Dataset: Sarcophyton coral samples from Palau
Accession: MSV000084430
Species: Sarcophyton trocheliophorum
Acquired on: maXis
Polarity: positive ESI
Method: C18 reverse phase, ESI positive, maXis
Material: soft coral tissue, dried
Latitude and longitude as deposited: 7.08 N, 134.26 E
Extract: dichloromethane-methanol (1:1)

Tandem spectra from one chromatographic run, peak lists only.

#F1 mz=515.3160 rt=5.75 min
104.0797 ... 12; 132.0788 ... 3; 133.0774 ... 1; 157.0797 ... 1; 178.0886 ... 1; 185.0230 ... 1; 203.0358 ... 2; 259.0645 ... 1; 359.1793 ... 1; 512.3319 ... 1; 513.3216 ... 1; 515.3163 ... 100

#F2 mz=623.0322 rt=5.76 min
98.9561 ... 5; 154.9887 ... 17; 173.0008 ... 7; 234.9604 ... 7; 252.9728 ... 16; 289.9314 ... 4; 325.2038 ... 10; 329.9488 ... 4; 331.9442 ... 8; 351.9524 ... 8; 393.9635 ... 16; 407.2856 ... 5; 413.9702 ... 12; 415.9660 ... 9; 455.9828 ... 16; 457.9808 ... 4; 475.9886 ... 18; 477.9846 ... 32; 540.0043 ... 84; 541.0045 ... 10; 558.0144 ... 26; 579.3057 ... 4; 623.0324 ... 100

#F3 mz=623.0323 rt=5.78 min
154.9887 ... 16; 234.9621 ... 5; 252.9730 ... 11; 289.9314 ... 4; 290.9160 ... 4; 325.2034 ... 7; 331.9444 ... 9; 351.9502 ... 6; 393.9653 ... 16; 413.9689 ... 10; 415.9677 ... 9; 455.9821 ... 13; 457.9816 ... 5; 475.9908 ... 16; 477.9850 ... 29; 540.0037 ... 77; 541.0096 ... 9; 558.0148 ... 26; 623.0316 ... 100

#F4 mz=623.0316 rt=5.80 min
154.9884 ... 5; 252.9730 ... 5; 289.9313 ... 4; 325.2043 ... 7; 329.9478 ... 4; 331.9435 ... 7; 351.9506 ... 5; 393.9638 ... 16; 413.9704 ... 9; 415.9662 ... 10; 455.9830 ... 14; 457.9802 ... 4; 475.9886 ... 16; 477.9859 ... 29; 478.9847 ... 4; 540.0045 ... 78; 541.0045 ... 8; 558.0151 ... 24; 623.0315 ... 100

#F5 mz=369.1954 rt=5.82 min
81.0431 ... 6; 91.0250 ... 6; 93.0432 ... 3; 95.0574 ... 3; 105.0417 ... 4; 107.0568 ... 5; 121.0748 ... 7; 124.9960 ... 8; 125.0693 ... 3; 131.0608 ... 4; 133.0402 ... 3; 133.0793 ... 7; 145.0785 ... 12; 147.0957 ... 5; 149.0332 ... 4; 157.0803 ... 5; 159.0976 ... 4; 165.1059 ... 3; 173.1137 ... 4; 175.0904 ... 5; 183.1006 ... 3; 190.0881 ... 4; 191.1227 ... 3; 313.1346 ... 3; 341.1685 ... 5; 359.1886 ... 4; 367.2142 ... 3; 369.1950 ... 100

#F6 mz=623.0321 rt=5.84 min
289.9304 ... 5; 323.1874 ... 4; 325.2043 ... 4; 331.9442 ... 8; 351.9511 ... 7; 393.9631 ... 16; 413.9711 ... 11; 415.9651 ... 11; 455.9821 ... 13; 457.9785 ... 5; 475.9889 ... 17; 477.9857 ... 28; 478.9844 ... 5; 540.0037 ... 80; 541.0081 ... 9; 558.0147 ... 25; 623.0312 ... 100

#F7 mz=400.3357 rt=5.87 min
81.0415 ... 1; 84.9991 ... 100; 86.0025 ... 3; 95.0557 ... 2; 107.0604 ... 2; 109.0737 ... 2; 121.0760 ... 1; 129.0534 ... 1; 137.1114 ... 1; 143.0645 ... 1; 144.0794 ... 18; 145.0801 ... 4; 147.0946 ... 1; 151.0923 ... 1; 157.0800 ... 2; 162.0913 ... 1; 171.0973 ... 1; 173.1124 ... 2; 185.1144 ... 1; 239.2223 ... 6; 240.2282 ... 1; 257.2337 ... 3; 341.1976 ... 1; 341.2589 ... 21; 342.2626 ... 4; 365.3111 ... 1; 398.2398 ... 1; 400.3353 ... 93

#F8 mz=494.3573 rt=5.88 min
83.0561 ... 1; 86.0672 ... 20; 87.0702 ... 1; 95.0572 ... 1; 98.9566 ... 2; 104.0801 ... 76; 105.0824 ... 4; 124.9751 ... 43; 166.0418 ... 9; 181.0069 ... 24; 182.0102 ... 2; 184.0543 ... 100; 185.0574 ... 5; 199.0203 ... 1; 224.0882 ... 4; 239.2209 ... 2; 240.0842 ... 27; 241.0877 ... 2; 313.2621 ... 5; 314.2647 ... 1; 374.2967 ... 1; 434.3212 ... 1; 438.2941 ... 3; 494.3570 ... 73

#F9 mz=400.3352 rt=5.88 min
84.9988 ... 100; 85.0731 ... 2; 86.0026 ... 3; 95.0578 ... 2; 107.0584 ... 2; 109.0741 ... 4; 123.0905 ... 2; 131.0621 ... 1; 133.0777 ... 1; 144.0793 ... 15; 145.0817 ... 1; 151.1271 ... 1; 159.0936 ... 2; 211.1304 ... 1; 239.2222 ... 6; 240.2254 ... 1; 257.2354 ... 3; 281.1725 ... 1; 341.2602 ... 21; 342.2627 ... 3; 400.3344 ... 87

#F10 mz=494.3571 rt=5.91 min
71.0419 ... 2; 86.0671 ... 17; 97.0730 ... 3; 98.9563 ... 4; 104.0797 ... 83; 105.0832 ... 3; 107.0585 ... 2; 124.9750 ... 45; 135.0938 ... 2; 143.0643 ... 2; 154.9890 ... 3; 159.0953 ... 2; 166.0416 ... 9; 181.0065 ... 28; 184.0544 ... 100; 185.0587 ... 8; 187.1255 ... 2; 211.0798 ... 3; 224.0848 ... 2; 239.2245 ... 2; 240.0841 ... 23; 241.0903 ... 2; 313.2607 ... 2; 359.1771 ... 2; 403.1873 ... 4; 423.2699 ... 4; 434.3107 ... 2; 494.3562 ... 77

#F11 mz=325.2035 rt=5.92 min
93.0418 ... 10; 95.0593 ... 6; 105.0434 ... 18; 107.0591 ... 12; 109.0775 ... 9; 121.0767 ... 9; 124.0967 ... 8; 133.0765 ... 12; 141.0479 ... 7; 145.0779 ... 9; 147.0945 ... 11; 149.1119 ... 6; 157.0779 ... 19; 159.0964 ... 14; 162.1156 ... 11; 171.0959 ... 7; 172.0800 ... 7; 173.1107 ... 11; 175.0839 ... 9; 180.0796 ... 15; 181.0878 ... 7; 184.0959 ... 6; 201.1449 ... 7; 211.1313 ... 7; 267.2007 ... 6; 282.3022 ... 21; 323.1929 ... 7; 325.2033 ... 100

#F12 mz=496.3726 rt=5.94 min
86.0663 ... 10; 87.0710 ... 1; 98.9552 ... 2; 104.0801 ... 100; 105.0820 ... 5; 123.0946 ... 1; 124.9747 ... 31; 125.9776 ... 1; 127.0490 ... 1; 163.9577 ... 1; 166.0422 ... 5; 181.0069 ... 9; 184.0543 ... 100; 185.0569 ... 4; 240.0832 ... 8; 256.2131 ... 1; 264.2537 ... 1; 325.2052 ... 1; 329.1664 ... 1; 341.1698 ... 1; 359.1732 ... 3; 434.3129 ... 1; 438.2986 ... 2; 478.3542 ... 1; 493.3303 ... 1; 494.2699 ... 1; 494.3575 ... 22; 496.3727 ... 52

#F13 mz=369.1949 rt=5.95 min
93.0425 ... 6; 107.0578 ... 4; 109.0742 ... 4; 117.0447 ... 5; 119.0626 ... 9; 121.0758 ... 5; 124.0621 ... 4; 131.0633 ... 9; 133.0756 ... 8; 135.0585 ... 4; 137.0721 ... 4; 143.0656 ... 9; 145.0771 ... 9; 147.0959 ... 5; 149.1087 ... 6; 151.0884 ... 4; 157.0790 ... 8; 159.0935 ... 7; 181.0914 ... 5; 183.0983 ... 9; 185.1130 ... 6; 199.1319 ... 5; 225.1495 ... 5; 326.2059 ... 5; 327.2202 ... 10; 359.1825 ... 4; 367.2180 ... 4; 369.1957 ... 100

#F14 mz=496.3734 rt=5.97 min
86.0685 ... 10; 104.0798 ... 100; 105.0846 ... 6; 119.0597 ... 3; 124.9755 ... 31; 127.0498 ... 3; 131.0621 ... 3; 133.0773 ... 3; 135.0911 ... 3; 145.0768 ... 5; 147.0947 ... 3; 157.0784 ... 3; 159.0958 ... 5; 166.0426 ... 3; 181.0064 ... 10; 184.0541 ... 86; 185.0596 ... 8; 240.0859 ... 13; 341.1660 ... 4; 343.1819 ... 4; 359.1848 ... 6; 361.1931 ... 3; 374.2951 ... 3; 437.2591 ... 3; 465.3374 ... 3; 478.3700 ... 3; 494.3575 ... 27; 496.3722 ... 40

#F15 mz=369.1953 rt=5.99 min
93.0408 ... 10; 95.0557 ... 4; 107.0588 ... 10; 119.0597 ... 13; 121.0745 ... 7; 131.0668 ... 5; 133.0765 ... 12; 143.0625 ... 8; 145.0797 ... 8; 147.0940 ... 10; 149.1094 ... 5; 157.0779 ... 7; 159.0954 ... 6; 163.0919 ... 4; 169.0798 ... 6; 171.0950 ... 8; 173.1106 ... 7; 180.0789 ... 6; 183.0966 ... 6; 197.1125 ... 6; 201.1434 ... 5; 225.1480 ... 8; 291.1178 ... 4; 296.3193 ... 7; 309.2057 ... 4; 326.3308 ... 4; 367.2169 ... 7; 369.1945 ... 100

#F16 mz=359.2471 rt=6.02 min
81.0400 ... 10; 93.0439 ... 5; 105.0432 ... 5; 107.0579 ... 10; 109.0385 ... 9; 119.0590 ... 9; 121.0389 ... 5; 131.0621 ... 9; 132.0586 ... 5; 135.0550 ... 5; 145.0774 ... 7; 147.0592 ... 5; 149.0717 ... 7; 158.0864 ... 5; 159.0693 ... 9; 159.0954 ... 8; 160.0518 ... 16; 161.0574 ... 7; 163.0533 ... 5; 171.0960 ... 6; 173.1130 ... 7; 185.0760 ... 5; 293.0900 ... 5; 312.3130 ... 37; 313.3203 ... 9; 357.1936 ... 19; 357.2362 ... 6; 359.2445 ... 100

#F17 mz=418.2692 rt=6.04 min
109.0231 ... 2; 119.0585 ... 1; 131.0600 ... 1; 133.0754 ... 1; 136.0507 ... 3; 147.0927 ... 1; 150.0660 ... 6; 155.9875 ... 2; 171.0142 ... 2; 198.0374 ... 2; 204.1167 ... 1; 212.0533 ... 1; 218.1350 ... 25; 219.1418 ... 6; 272.1892 ... 1; 281.1348 ... 1; 286.2033 ... 4; 287.2060 ... 1; 343.1841 ... 1; 354.2122 ... 2; 354.2674 ... 45; 355.2712 ... 10; 356.2781 ... 2; 357.1653 ... 1; 403.2418 ... 5; 404.2418 ... 1; 415.3099 ... 1; 418.2686 ... 100

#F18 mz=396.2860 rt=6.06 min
69.0373 ... 5; 81.0390 ... 9; 93.0408 ... 8; 95.0577 ... 16; 108.0219 ... 32; 109.0738 ... 7; 119.0630 ... 5; 121.0760 ... 8; 123.0930 ... 23; 133.0774 ... 5; 137.1119 ... 6; 144.0583 ... 5; 147.0968 ... 5; 153.1058 ... 4; 161.1116 ... 5; 173.1131 ... 5; 191.1589 ... 4; 196.1500 ... 11; 197.1576 ... 8; 208.1523 ... 14; 222.1715 ... 7; 227.1282 ... 5; 250.2020 ... 9; 264.2180 ... 15; 276.2186 ... 9; 314.2841 ... 6; 332.2864 ... 100; 333.2912 ... 11

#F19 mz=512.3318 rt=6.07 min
71.0536 ... 7; 75.0130 ... 19; 85.0721 ... 14; 86.0737 ... 4; 88.0103 ... 50; 89.0151 ... 3; 97.0735 ... 4; 98.9565 ... 100; 99.0891 ... 6; 106.0228 ... 31; 113.1074 ... 5; 127.1229 ... 4; 154.9886 ... 84; 155.1586 ... 6; 155.9908 ... 3; 167.9851 ... 6; 169.1748 ... 3; 173.0001 ... 54; 185.9974 ... 16; 210.0368 ... 4; 253.2753 ... 3; 306.3054 ... 5; 327.3160 ... 48; 328.3192 ... 12; 407.2841 ... 18; 408.2843 ... 3; 425.2963 ... 36; 426.3008 ... 12

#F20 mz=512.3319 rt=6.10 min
69.9971 ... 3; 71.0544 ... 7; 75.0139 ... 19; 85.0716 ... 14; 88.0103 ... 39; 97.0735 ... 3; 98.9564 ... 100; 99.0880 ... 3; 106.0229 ... 28; 111.0907 ... 3; 127.1220 ... 4; 141.1414 ... 3; 154.9886 ... 73; 155.1572 ... 3; 155.9928 ... 3; 167.9847 ... 6; 169.1741 ... 4; 173.0004 ... 33; 185.9973 ... 15; 306.3071 ... 4; 324.3166 ... 4; 327.3160 ... 32; 328.3189 ... 9; 338.2946 ... 6; 402.2551 ... 13; 407.2861 ... 10; 425.2960 ... 27; 426.2996 ... 6

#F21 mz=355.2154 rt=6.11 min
81.0377 ... 4; 90.9510 ... 3; 91.0246 ... 3; 93.0414 ... 3; 95.0574 ... 8; 107.0584 ... 4; 119.0598 ... 3; 123.0554 ... 6; 125.0706 ... 8; 131.0611 ... 3; 133.0759 ... 7; 143.0635 ... 3; 144.0591 ... 4; 145.0794 ... 3; 157.0797 ... 8; 159.0939 ... 5; 163.0919 ... 3; 167.1178 ... 4; 168.1265 ... 4; 171.0959 ... 5; 183.0977 ... 5; 195.0824 ... 4; 207.0192 ... 3; 265.0991 ... 4; 279.0752 ... 3; 293.1763 ... 4; 294.1812 ... 3; 355.2152 ... 100

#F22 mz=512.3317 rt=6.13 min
71.0542 ... 20; 75.0122 ... 25; 85.0713 ... 14; 88.0103 ... 54; 96.0541 ... 9; 98.9563 ... 100; 104.0796 ... 12; 106.0232 ... 36; 154.9884 ... 63; 155.9915 ... 9; 167.9815 ... 9; 173.0009 ... 59; 185.9966 ... 19; 292.2885 ... 10; 306.3069 ... 22; 324.3148 ... 28; 327.3154 ... 60; 328.3158 ... 12; 338.2971 ... 28; 402.2521 ... 9; 407.2815 ... 15; 425.2993 ... 36; 426.2999 ... 10; 473.3513 ... 13; 478.3270 ... 19; 479.3508 ... 13; 489.3221 ... 9; 510.3167 ... 9

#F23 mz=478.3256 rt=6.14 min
95.0555 ... 6; 96.0526 ... 29; 104.0795 ... 5; 114.0670 ... 19; 124.9746 ... 9; 154.0036 ... 8; 161.1109 ... 7; 194.0366 ... 17; 196.0807 ... 7; 197.1149 ... 8; 199.1331 ... 7; 203.1282 ... 6; 306.3056 ... 100; 307.3073 ... 25; 313.1349 ... 7; 315.2069 ... 6; 324.3167 ... 79; 325.3181 ... 13; 359.1836 ... 6; 361.2051 ... 5; 378.2117 ... 5; 404.2871 ... 50; 405.2892 ... 8; 460.3156 ... 21; 461.3096 ... 10; 475.2933 ... 7; 476.2943 ... 47; 478.3278 ... 29

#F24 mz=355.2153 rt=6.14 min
79.0231 ... 6; 90.9489 ... 7; 93.0391 ... 6; 95.0573 ... 15; 119.0592 ... 16; 121.0728 ... 8; 131.0601 ... 8; 133.0772 ... 19; 135.0582 ... 6; 145.0784 ... 16; 153.0679 ... 9; 157.0787 ... 8; 159.0967 ... 8; 160.0524 ... 7; 161.0554 ... 6; 175.0598 ... 11; 175.0907 ... 8; 175.1291 ... 7; 183.0480 ... 7; 185.1116 ... 8; 197.1139 ... 7; 211.1336 ... 8; 227.1270 ... 8; 230.1250 ... 9; 297.1419 ... 7; 312.3176 ... 7; 353.1938 ... 15; 355.2159 ... 100

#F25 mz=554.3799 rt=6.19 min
86.0671 ... 8; 104.0801 ... 48; 105.0822 ... 2; 124.9748 ... 18; 166.0421 ... 4; 181.0072 ... 24; 182.0100 ... 2; 184.0545 ... 25; 185.0578 ... 2; 209.0049 ... 1; 224.0885 ... 4; 240.0844 ... 52; 241.0874 ... 5; 258.0965 ... 100; 259.0999 ... 10; 260.1010 ... 1; 286.0933 ... 3; 326.1270 ... 2; 382.1905 ... 1; 508.3696 ... 1; 520.3730 ... 47; 521.3760 ... 12; 522.3797 ... 3

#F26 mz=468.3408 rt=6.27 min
84.0510 ... 2; 98.9567 ... 5; 142.0040 ... 2; 154.9888 ... 8; 173.0012 ... 2; 294.3038 ... 100; 295.3076 ... 21; 296.3111 ... 2; 312.3152 ... 25; 313.3188 ... 5; 327.3142 ... 1; 392.2841 ... 6; 393.2889 ... 2; 407.1608 ... 2; 425.2975 ... 2; 448.3128 ... 6; 449.3166 ... 2; 466.3251 ... 9

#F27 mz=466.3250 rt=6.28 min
84.0514 ... 1; 98.9564 ... 2; 154.9883 ... 6; 294.3038 ... 100; 295.3073 ... 25; 296.3104 ... 2; 312.3152 ... 24; 313.3188 ... 6; 392.2852 ... 6; 393.2887 ... 2; 448.3134 ... 6; 449.3169 ... 2; 466.3247 ... 9

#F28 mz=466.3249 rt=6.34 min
84.0526 ... 1; 109.0744 ... 1; 142.0024 ... 1; 154.9888 ... 6; 198.0345 ... 1; 294.3039 ... 100; 295.3064 ... 31; 296.3091 ... 3; 312.3153 ... 28; 313.3175 ... 6; 392.2850 ... 6; 393.2899 ... 2; 448.3130 ... 5; 449.3141 ... 2; 463.2352 ... 3; 464.2318 ... 6; 466.3257 ... 12

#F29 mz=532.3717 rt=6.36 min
86.0674 ... 4; 104.0799 ... 23; 105.0831 ... 2; 146.9591 ... 7; 184.0545 ... 1; 429.2698 ... 2; 473.2961 ... 100; 474.2996 ... 26; 475.3029 ... 4; 492.3769 ... 1; 532.3716 ... 13

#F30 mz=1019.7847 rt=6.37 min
104.0800 ... 17; 184.0544 ... 2; 473.2968 ... 1; 510.3891 ... 100; 511.3925 ... 27; 512.3958 ... 5; 524.4066 ... 2; 532.3714 ... 4; 533.3759 ... 1; 613.4899 ... 1; 1019.7841 ... 12

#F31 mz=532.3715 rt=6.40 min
86.0669 ... 2; 104.0802 ... 18; 105.0841 ... 2; 146.9587 ... 5; 429.2674 ... 2; 473.2958 ... 100; 474.2992 ... 25; 475.3008 ... 4; 532.3723 ... 14

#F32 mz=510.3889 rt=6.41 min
86.0671 ... 12; 98.9565 ... 1; 104.0799 ... 100; 105.0832 ... 6; 124.9751 ... 21; 166.0426 ... 4; 181.0064 ... 1; 184.0542 ... 77; 185.0574 ... 5; 240.0848 ... 1; 508.3734 ... 2; 510.3889 ... 53

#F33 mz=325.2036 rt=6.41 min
95.0576 ... 10; 105.0424 ... 9; 112.9667 ... 11; 119.0590 ... 12; 131.0608 ... 12; 135.0943 ... 9; 136.9076 ... 8; 143.0633 ... 6; 145.0791 ... 16; 147.0947 ... 8; 154.9180 ... 7; 155.0651 ... 9; 156.0686 ... 7; 157.0809 ... 10; 159.0974 ... 11; 161.1127 ... 9; 169.0826 ... 10; 183.1014 ... 10; 184.0579 ... 7; 187.1308 ... 8; 189.0791 ... 7; 197.1128 ... 9; 267.1978 ... 8; 269.2139 ... 8; 282.3050 ... 10; 323.1603 ... 11; 323.1872 ... 7; 325.2043 ... 100

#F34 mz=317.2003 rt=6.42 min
93.0411 ... 38; 95.0562 ... 25; 105.0427 ... 78; 107.0589 ... 51; 119.0605 ... 100; 121.0768 ... 44; 131.0616 ... 61; 133.0777 ... 61; 135.0573 ... 29; 135.0926 ... 29; 143.0620 ... 55; 145.0783 ... 70; 147.0940 ... 49; 149.0739 ... 44; 157.0786 ... 48; 159.0947 ... 74; 161.0747 ... 52; 161.1113 ... 24; 169.0805 ... 32; 171.0968 ... 39; 173.1127 ... 48; 175.0912 ... 38; 177.0708 ... 26; 183.0969 ... 27; 197.1142 ... 29; 199.1304 ... 30; 201.1084 ... 25; 227.1636 ... 28

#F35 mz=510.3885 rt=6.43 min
86.0672 ... 10; 87.0700 ... 1; 98.9567 ... 2; 104.0798 ... 100; 105.0832 ... 7; 124.9748 ... 21; 166.0424 ... 4; 181.0062 ... 2; 184.0541 ... 80; 185.0574 ... 4; 186.0591 ... 1; 240.0855 ... 1; 492.3802 ... 1; 508.3744 ... 3; 510.3886 ... 61

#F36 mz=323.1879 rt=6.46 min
93.0412 ... 3; 95.0566 ... 5; 105.0445 ... 2; 107.0589 ... 4; 109.0428 ... 2; 119.0609 ... 6; 121.0745 ... 4; 131.0618 ... 6; 132.0642 ... 3; 133.0769 ... 3; 136.9119 ... 3; 137.1080 ... 3; 143.0625 ... 3; 145.0807 ... 3; 147.0585 ... 3; 147.0978 ... 2; 149.1083 ... 3; 155.0645 ... 3; 157.0789 ... 3; 161.1130 ... 3; 171.0569 ... 2; 171.0986 ... 5; 173.0754 ... 3; 173.1119 ... 7; 175.1264 ... 3; 189.0846 ... 4; 215.1292 ... 3; 323.1877 ... 100

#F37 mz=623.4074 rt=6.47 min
323.1878 ... 100; 324.1916 ... 21; 325.2020 ... 9; 327.2186 ... 2; 331.9440 ... 2; 341.1989 ... 21; 342.2020 ... 4; 393.9626 ... 3; 413.9716 ... 2; 415.9674 ... 2; 455.9837 ... 2; 475.9907 ... 2; 477.9843 ... 5; 540.0041 ... 12; 541.0072 ... 1; 558.0144 ... 4

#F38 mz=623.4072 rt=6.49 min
289.9291 ... 5; 322.2614 ... 6; 323.1878 ... 41; 324.1912 ... 8; 325.2026 ... 14; 327.2178 ... 7; 331.9440 ... 11; 341.1994 ... 9; 351.9525 ... 10; 393.9647 ... 22; 413.9696 ... 13; 415.9659 ... 12; 455.9814 ... 19; 457.9796 ... 5; 475.9898 ... 19; 477.9848 ... 38; 540.0040 ... 100; 541.0065 ... 11; 558.0159 ... 32

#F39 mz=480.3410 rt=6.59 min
98.0690 ... 7; 98.9566 ... 4; 142.0029 ... 1; 154.9884 ... 5; 173.0003 ... 2; 198.0342 ... 2; 308.3201 ... 100; 309.3236 ... 28; 310.3267 ... 3; 326.3313 ... 16; 327.3343 ... 4; 406.3018 ... 3; 462.3289 ... 3; 480.3406 ... 9

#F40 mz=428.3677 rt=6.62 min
84.9990 ... 84; 85.0707 ... 1; 86.0026 ... 4; 95.0573 ... 2; 109.0739 ... 1; 123.0917 ... 1; 129.0544 ... 1; 144.0793 ... 13; 145.0823 ... 1; 267.2542 ... 5; 285.2660 ... 2; 369.2914 ... 19; 370.2955 ... 4; 428.3676 ... 100

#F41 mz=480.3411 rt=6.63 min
95.0579 ... 2; 98.0686 ... 5; 98.9557 ... 3; 133.0778 ... 2; 135.0971 ... 2; 145.0800 ... 2; 154.9878 ... 6; 159.0926 ... 2; 173.0013 ... 4; 184.0554 ... 2; 185.9742 ... 2; 187.1278 ... 2; 198.0358 ... 2; 233.0962 ... 3; 251.1111 ... 4; 308.3199 ... 100; 309.3233 ... 28; 310.3297 ... 3; 325.1514 ... 2; 326.3316 ... 15; 327.3367 ... 6; 406.2995 ... 5; 422.3061 ... 2; 462.3254 ... 3; 463.3404 ... 2; 477.2981 ... 3; 478.3504 ... 2; 480.3382 ... 9

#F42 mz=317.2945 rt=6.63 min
93.0407 ... 56; 95.0574 ... 44; 105.0427 ... 47; 107.0594 ... 53; 109.0379 ... 39; 119.0601 ... 90; 121.0768 ... 57; 123.0566 ... 37; 131.0614 ... 74; 133.0775 ... 100; 135.0555 ... 33; 135.0935 ... 35; 143.0618 ... 41; 145.0789 ... 85; 147.0931 ... 47; 149.0729 ... 36; 151.0901 ... 32; 157.0788 ... 44; 159.0963 ... 59; 161.0750 ... 70; 161.1127 ... 41; 163.0920 ... 30; 169.0798 ... 42; 171.0977 ... 51; 173.0770 ... 43; 173.1114 ... 39; 177.0721 ... 37; 183.0967 ... 46

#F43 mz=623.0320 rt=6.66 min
289.9313 ... 5; 291.9261 ... 4; 323.1865 ... 9; 331.9449 ... 7; 333.9398 ... 4; 351.9500 ... 5; 393.9632 ... 17; 413.9699 ... 10; 415.9666 ... 10; 455.9824 ... 15; 457.9762 ... 6; 475.9904 ... 19; 477.9847 ... 27; 540.0036 ... 73; 541.0097 ... 9; 558.0156 ... 26; 620.4427 ... 3; 623.0317 ... 100

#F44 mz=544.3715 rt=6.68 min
86.0669 ... 3; 104.0802 ... 28; 105.0843 ... 2; 146.9595 ... 9; 164.9719 ... 2; 186.9941 ... 2; 205.0084 ... 1; 440.2804 ... 4; 441.2744 ... 2; 458.2936 ... 1; 484.3415 ... 1; 485.2964 ... 100; 486.3005 ... 28; 487.3031 ... 3; 544.3711 ... 16

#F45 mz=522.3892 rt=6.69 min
86.0671 ... 18; 87.0710 ... 1; 98.9564 ... 2; 104.0799 ... 81; 105.0833 ... 5; 124.9750 ... 40; 125.9785 ... 1; 166.0423 ... 8; 181.0065 ... 29; 182.0100 ... 2; 184.0542 ... 100; 185.0580 ... 6; 199.0189 ... 1; 224.0885 ... 3; 240.0844 ... 31; 241.0872 ... 3; 519.2578 ... 1; 522.3890 ... 94

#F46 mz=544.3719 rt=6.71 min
86.0664 ... 4; 104.0803 ... 22; 105.0851 ... 2; 146.9596 ... 9; 160.9770 ... 1; 164.9707 ... 3; 183.0972 ... 1; 186.9954 ... 2; 375.1749 ... 1; 440.2799 ... 7; 441.2724 ... 2; 458.2915 ... 2; 484.3391 ... 1; 485.2960 ... 100; 486.3015 ... 26; 487.2998 ... 5; 497.2745 ... 2; 541.3465 ... 2; 542.3465 ... 1; 544.3689 ... 15

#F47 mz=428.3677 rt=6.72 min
71.0555 ... 1; 84.9990 ... 88; 86.0030 ... 3; 95.0567 ... 2; 104.0798 ... 1; 109.0740 ... 2; 121.0753 ... 1; 123.0923 ... 1; 129.0537 ... 2; 131.0617 ... 1; 144.0792 ... 13; 145.0806 ... 1; 184.0549 ... 2; 267.2536 ... 4; 285.2681 ... 2; 367.1819 ... 2; 368.1807 ... 1; 369.2925 ... 18; 370.2952 ... 4; 377.2645 ... 2; 395.2742 ... 2; 428.3673 ... 100

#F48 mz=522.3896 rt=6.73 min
71.0421 ... 1; 86.0672 ... 17; 87.0704 ... 2; 98.9553 ... 2; 104.0799 ... 78; 105.0833 ... 5; 124.9745 ... 33; 125.9805 ... 1; 142.9881 ... 1; 166.0428 ... 7; 181.0065 ... 30; 184.0541 ... 99; 185.0576 ... 6; 186.0596 ... 1; 199.0151 ... 2; 224.0884 ... 2; 240.0846 ... 34; 241.0883 ... 3; 341.1711 ... 1; 519.2557 ... 2; 520.2579 ... 2; 522.3890 ... 100

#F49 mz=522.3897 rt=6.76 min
86.0666 ... 11; 104.0802 ... 75; 105.0828 ... 6; 111.0881 ... 1; 124.9750 ... 34; 125.9792 ... 1; 154.9878 ... 1; 157.0798 ... 1; 166.0418 ... 4; 171.0941 ... 1; 181.0067 ... 18; 182.0074 ... 1; 184.0544 ... 87; 185.0567 ... 5; 199.0190 ... 1; 224.0900 ... 2; 225.1468 ... 1; 240.0847 ... 30; 241.0901 ... 3; 301.2037 ... 1; 341.1752 ... 2; 357.1653 ... 1; 391.3139 ... 2; 502.4925 ... 1; 519.2580 ... 3; 519.3053 ... 1; 520.2706 ... 2; 522.3889 ... 100

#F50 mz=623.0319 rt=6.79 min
289.9302 ... 4; 290.9146 ... 3; 323.1878 ... 100; 324.1909 ... 21; 325.1995 ... 5; 331.9437 ... 6; 351.9530 ... 5; 353.9468 ... 3; 393.9632 ... 10; 413.9704 ... 8; 415.9662 ... 7; 455.9821 ... 11; 457.9807 ... 4; 475.9899 ... 11; 477.9847 ... 20; 540.0033 ... 59; 541.0060 ... 6; 558.0138 ... 18; 623.0314 ... 71

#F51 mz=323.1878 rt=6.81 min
93.0416 ... 13; 95.0573 ... 7; 97.0388 ... 9; 105.0418 ... 20; 107.0585 ... 14; 119.0594 ... 11; 121.0756 ... 7; 123.0544 ... 7; 131.0627 ... 16; 135.0561 ... 8; 140.9965 ... 10; 143.0634 ... 20; 145.0774 ... 13; 147.0105 ... 8; 149.0754 ... 17; 159.0137 ... 9; 159.0559 ... 10; 159.0963 ... 15; 161.0756 ... 9; 163.0540 ... 7; 171.0979 ... 8; 179.0700 ... 7; 180.0777 ... 8; 185.1103 ... 12; 188.0778 ... 16; 189.0879 ... 10; 287.1199 ... 8; 323.1878 ... 100
